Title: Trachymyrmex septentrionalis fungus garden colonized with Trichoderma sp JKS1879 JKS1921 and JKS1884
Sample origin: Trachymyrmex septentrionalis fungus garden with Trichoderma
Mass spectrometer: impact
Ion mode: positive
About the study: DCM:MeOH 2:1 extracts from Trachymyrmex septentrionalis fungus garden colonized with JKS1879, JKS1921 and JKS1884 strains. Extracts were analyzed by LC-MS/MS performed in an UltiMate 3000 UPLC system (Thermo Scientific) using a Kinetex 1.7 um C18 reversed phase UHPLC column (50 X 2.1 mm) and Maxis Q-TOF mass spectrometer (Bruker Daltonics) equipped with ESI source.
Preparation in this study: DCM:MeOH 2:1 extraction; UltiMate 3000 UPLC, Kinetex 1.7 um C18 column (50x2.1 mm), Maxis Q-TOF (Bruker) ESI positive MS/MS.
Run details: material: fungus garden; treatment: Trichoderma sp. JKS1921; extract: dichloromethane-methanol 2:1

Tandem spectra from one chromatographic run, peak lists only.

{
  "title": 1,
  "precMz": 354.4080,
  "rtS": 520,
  "productMz": [354.4083, 312.3255, 313.3283, 352.3933],
  "rel": [100.0, 15.3, 2.5, 0.7]
}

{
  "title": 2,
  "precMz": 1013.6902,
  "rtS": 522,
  "productMz": [498.2925, 925.6022, 1013.6942, 413.2424, 296.1980, 381.2482, 300.1531, 397.2437, 482.2975, 926.6030, 284.1615, 496.3129, 711.4057, 512.3077],
  "rel": [100.0, 57.1, 55.3, 50.5, 50.0, 48.2, 42.6, 39.1, 37.0, 35.1, 33.4, 31.8, 26.7, 20.6]
}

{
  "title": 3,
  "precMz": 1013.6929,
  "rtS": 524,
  "productMz": [1013.6908, 925.6086, 498.2947, 413.2393, 296.1955, 300.1547, 381.2469, 512.3085, 926.6125, 397.2433, 853.5760, 629.3616, 741.4921, 701.4627],
  "rel": [100.0, 81.0, 61.3, 55.0, 54.8, 42.9, 41.0, 35.1, 32.4, 31.0, 30.4, 29.0, 28.7, 28.5]
}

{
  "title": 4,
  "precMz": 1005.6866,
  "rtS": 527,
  "productMz": [1005.6887, 381.2491, 498.2939, 589.3470, 300.1543, 413.2406, 296.1956, 845.5827, 875.5629, 743.4640, 729.4567, 846.5867, 715.4413, 399.2281],
  "rel": [100.0, 36.8, 32.5, 31.8, 30.7, 27.6, 27.1, 25.3, 23.0, 20.7, 19.2, 18.1, 17.7, 17.1]
}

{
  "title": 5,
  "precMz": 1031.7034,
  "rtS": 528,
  "productMz": [1031.7031, 943.6126, 512.3087, 300.1545, 413.2395, 498.2899, 944.6222, 296.1993, 381.2469, 725.4214, 513.3159, 945.6229, 629.3647, 211.1470],
  "rel": [100.0, 81.4, 72.0, 66.2, 58.2, 52.1, 50.4, 45.4, 38.7, 21.9, 19.6, 19.2, 18.8, 17.4]
}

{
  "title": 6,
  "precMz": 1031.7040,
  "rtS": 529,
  "productMz": [1031.7048, 943.6132, 944.6177, 512.3071, 413.2390, 300.1544, 629.3663, 296.1985, 783.5043, 945.6208, 381.2497, 498.2950, 335.2217, 871.5889],
  "rel": [100.0, 79.7, 52.5, 38.1, 34.3, 25.4, 20.3, 18.3, 16.7, 16.4, 15.1, 14.9, 14.0, 13.3]
}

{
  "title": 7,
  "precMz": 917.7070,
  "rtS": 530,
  "productMz": [757.6006, 917.7084, 771.6075, 758.5999, 755.6117, 883.7045, 573.4803, 501.3554, 772.6086, 296.1989, 756.6511, 756.5863, 884.6975, 461.3561],
  "rel": [100.0, 83.3, 51.0, 49.5, 43.6, 22.5, 16.9, 14.5, 14.0, 13.6, 13.4, 12.9, 11.8, 10.3]
}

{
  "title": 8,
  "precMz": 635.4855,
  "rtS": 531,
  "productMz": [547.3943, 213.0758, 395.2755, 548.4001, 617.4739, 635.4858, 396.2791, 409.2922, 506.3944, 618.4865, 465.3486, 153.0562, 198.0852, 184.0719],
  "rel": [100.0, 51.5, 49.1, 41.5, 26.0, 23.1, 19.3, 17.5, 17.3, 16.1, 13.8, 12.9, 12.9, 11.8]
}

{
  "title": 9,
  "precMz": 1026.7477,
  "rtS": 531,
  "productMz": [498.2918, 512.3073, 413.2393, 300.1548, 629.3655, 381.2455, 781.4918, 296.1928, 725.4194, 943.6177, 741.4555, 589.3408, 149.1361, 643.3765],
  "rel": [100.0, 98.7, 84.6, 75.6, 67.5, 59.8, 58.6, 54.9, 54.3, 46.9, 43.2, 39.4, 35.8, 35.3]
}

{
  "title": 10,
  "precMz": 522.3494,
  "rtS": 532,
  "productMz": [520.5792, 506.5680, 284.3318, 282.3128, 296.3296, 328.3527, 107.0560, 268.3020, 239.2418, 309.1057, 161.1003, 163.1129, 270.3199, 365.1655],
  "rel": [100.0, 51.0, 40.9, 39.3, 38.3, 35.7, 34.9, 32.8, 30.7, 29.7, 25.5, 24.7, 23.7, 23.2]
}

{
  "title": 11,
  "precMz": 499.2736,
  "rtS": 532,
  "productMz": [499.2744, 497.5587, 496.5491, 300.3224, 105.0771, 197.1329, 135.1212, 497.3777, 308.2924, 143.0945, 245.1194, 144.0513, 441.4508, 241.2443],
  "rel": [100.0, 17.2, 15.0, 11.0, 9.8, 6.0, 5.6, 5.6, 5.4, 5.3, 5.0, 4.9, 4.5, 4.4]
}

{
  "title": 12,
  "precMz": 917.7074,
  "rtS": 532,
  "productMz": [757.6005, 917.7068, 771.6138, 758.5975, 883.7093, 755.6152, 759.6067, 884.6991, 772.6071, 207.1017, 756.6064, 501.3530, 391.2815, 573.4814],
  "rel": [100.0, 89.4, 46.5, 46.3, 29.3, 25.8, 22.9, 21.9, 20.8, 20.0, 17.0, 16.0, 15.9, 15.4]
}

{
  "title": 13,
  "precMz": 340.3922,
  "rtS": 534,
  "productMz": [340.3913, 338.3393, 102.0974, 116.1120, 270.2778, 200.2032, 158.1562, 186.1847, 130.1263, 214.2173, 228.2325, 242.2471, 172.1740, 256.2655],
  "rel": [100.0, 7.1, 3.9, 2.5, 1.9, 1.6, 1.5, 1.5, 1.2, 1.2, 1.2, 1.1, 1.0, 1.0]
}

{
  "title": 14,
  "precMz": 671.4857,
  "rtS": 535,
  "productMz": [543.3663, 583.3994, 431.2751, 542.3932, 584.4027, 335.2179, 544.3643, 671.4823, 209.1167, 487.3343, 223.1308, 337.2749, 418.2733, 207.1002],
  "rel": [100.0, 80.5, 47.0, 37.7, 36.6, 36.5, 34.4, 29.7, 20.4, 18.6, 16.9, 16.6, 14.1, 13.4]
}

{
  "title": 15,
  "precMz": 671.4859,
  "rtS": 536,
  "productMz": [543.3655, 544.3687, 263.1252, 207.1005, 545.3719, 337.2758, 671.4864],
  "rel": [100.0, 31.1, 11.0, 10.9, 7.5, 4.9, 4.4]
}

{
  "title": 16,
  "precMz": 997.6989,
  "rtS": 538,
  "productMz": [498.2981, 997.7007, 757.4849, 869.5788, 910.6154, 413.2373, 909.6029, 296.1953, 300.1565, 870.5862, 381.2519, 781.4877, 335.2138, 484.2803],
  "rel": [100.0, 87.4, 83.9, 79.5, 77.8, 74.1, 72.9, 71.8, 60.8, 51.2, 49.5, 47.6, 45.6, 37.8]
}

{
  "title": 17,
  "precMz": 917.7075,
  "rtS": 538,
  "productMz": [757.5947, 917.7036, 758.5999, 771.6088, 883.7058, 755.6158, 756.6183, 772.6106, 759.6006, 829.6264, 773.6230, 501.3635, 573.4878, 207.1012],
  "rel": [100.0, 66.1, 54.6, 24.1, 19.3, 16.4, 15.3, 15.0, 10.6, 10.6, 10.4, 10.4, 10.4, 9.9]
}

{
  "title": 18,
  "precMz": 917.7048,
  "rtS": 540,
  "productMz": [757.5932, 917.7060, 758.5984, 771.6068, 501.3560, 772.6282, 207.1025, 755.6094, 573.4780, 829.6151, 333.1995, 883.7043, 645.5172, 759.6023],
  "rel": [100.0, 73.0, 58.2, 32.8, 25.0, 24.5, 22.5, 19.9, 19.2, 18.7, 16.4, 15.1, 14.6, 12.7]
}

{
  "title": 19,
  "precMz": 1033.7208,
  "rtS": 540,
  "productMz": [1033.7161, 512.3052, 300.1553, 903.5867, 296.1958, 413.2388, 873.6082, 589.3383, 477.2408, 498.2867, 687.4763, 405.2248, 783.5056, 904.5891],
  "rel": [100.0, 40.5, 29.9, 23.2, 23.1, 22.0, 21.2, 17.6, 15.7, 14.9, 14.8, 14.7, 14.5, 14.1]
}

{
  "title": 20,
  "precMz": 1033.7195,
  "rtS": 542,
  "productMz": [1033.7192, 903.5748, 589.3404, 512.3135, 904.5873, 873.6154, 413.2381, 296.1970, 783.5032, 743.4692, 498.2938, 300.1572, 741.4563, 871.5865],
  "rel": [100.0, 32.6, 27.1, 22.8, 21.7, 19.8, 18.3, 18.1, 17.4, 16.8, 16.7, 15.9, 12.5, 12.4]
}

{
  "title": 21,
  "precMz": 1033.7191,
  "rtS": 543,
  "productMz": [1033.7130, 413.2394, 903.5799, 498.2907, 743.4711, 296.2003, 300.1544, 783.5005, 629.3644, 282.1481, 757.4969, 512.3088, 741.4574, 871.5870],
  "rel": [100.0, 66.4, 57.6, 52.3, 50.0, 49.0, 47.6, 43.9, 37.6, 37.5, 36.4, 35.3, 33.7, 32.4]
}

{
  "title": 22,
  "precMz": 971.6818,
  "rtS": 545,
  "productMz": [781.4831, 883.5906, 629.3668, 884.5978, 669.3989, 971.6824, 557.3374, 795.5020, 739.4742, 782.4985, 763.4755, 445.2544, 369.2143, 482.3021],
  "rel": [100.0, 93.5, 71.6, 61.6, 60.2, 58.5, 50.8, 37.1, 36.2, 34.0, 32.7, 31.8, 29.0, 29.0]
}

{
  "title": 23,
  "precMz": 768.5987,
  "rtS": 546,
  "productMz": [474.3769, 734.5904, 750.5894, 236.1494, 751.5889, 735.5944, 475.3811, 512.3574, 456.3657, 680.5072, 732.5778, 494.3453, 736.5940, 513.3566],
  "rel": [100.0, 64.6, 62.0, 59.6, 31.6, 31.4, 28.1, 23.1, 19.7, 16.3, 12.0, 11.3, 10.5, 8.7]
}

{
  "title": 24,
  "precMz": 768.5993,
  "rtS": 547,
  "productMz": [474.3795, 734.5945, 750.5863, 236.1510, 735.5964, 751.5891, 475.3822, 512.3562, 456.3678, 680.5157, 752.5941, 494.3444, 732.5741, 144.1046],
  "rel": [100.0, 68.5, 60.0, 50.1, 33.8, 32.3, 29.8, 20.9, 20.6, 16.1, 13.6, 10.9, 10.0, 8.9]
}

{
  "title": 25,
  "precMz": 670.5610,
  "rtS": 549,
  "productMz": [543.3682, 313.2723, 508.4081, 507.4053, 585.4125, 314.2728, 277.2181, 109.1065, 227.1296, 239.2373, 195.1389, 351.2549, 509.4069, 655.4948],
  "rel": [100.0, 83.8, 39.6, 38.3, 38.1, 34.5, 33.3, 28.4, 25.3, 23.1, 22.6, 20.8, 20.7, 19.8]
}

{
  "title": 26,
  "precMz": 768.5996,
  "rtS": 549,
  "productMz": [474.3788, 734.5912, 750.5902, 236.1510, 751.5938, 735.5937, 475.3827, 680.5134, 456.3629, 512.3580, 237.1542, 494.3448, 639.5054, 144.1044],
  "rel": [100.0, 56.9, 53.8, 52.0, 32.0, 24.9, 23.6, 17.2, 15.8, 15.7, 12.8, 9.6, 9.5, 8.5]
}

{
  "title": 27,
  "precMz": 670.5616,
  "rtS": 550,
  "productMz": [585.4102, 433.2932, 339.2854, 544.4083, 335.2176, 586.4172, 209.1156, 361.2698, 543.3610, 391.2454, 420.2851, 655.4933, 247.1304, 335.2538],
  "rel": [100.0, 39.3, 32.1, 27.8, 25.7, 24.2, 23.5, 20.5, 17.2, 17.1, 15.6, 15.3, 14.3, 14.0]
}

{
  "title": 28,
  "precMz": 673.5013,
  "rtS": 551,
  "productMz": [585.4114, 433.2901, 544.4097, 586.4202, 211.0577, 673.5015, 223.1308, 543.3691, 209.1170, 361.2698, 335.1827, 545.4174, 489.3564, 339.2869],
  "rel": [100.0, 58.6, 46.3, 42.2, 30.1, 28.4, 24.2, 23.1, 22.7, 21.7, 20.8, 20.5, 20.4, 20.0]
}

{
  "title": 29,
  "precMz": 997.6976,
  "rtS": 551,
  "productMz": [669.3948, 781.4925, 997.6973, 739.4780, 757.4802, 909.6100, 557.3412, 629.3726, 869.5803, 870.5793, 445.2559, 711.4315, 851.5801, 685.4583],
  "rel": [100.0, 93.6, 80.4, 63.6, 59.5, 59.0, 49.8, 49.8, 49.4, 46.9, 44.2, 43.5, 42.4, 40.2]
}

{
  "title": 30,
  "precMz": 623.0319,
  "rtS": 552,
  "productMz": [540.0056, 623.0326, 477.9905, 558.0152, 620.7050, 393.9704, 475.9908, 455.9864, 415.9716, 541.0093, 413.9764, 331.9537, 351.9594, 457.9776],
  "rel": [100.0, 87.9, 40.5, 33.2, 28.6, 21.8, 20.5, 16.6, 15.1, 12.6, 11.3, 11.0, 9.9, 8.1]
}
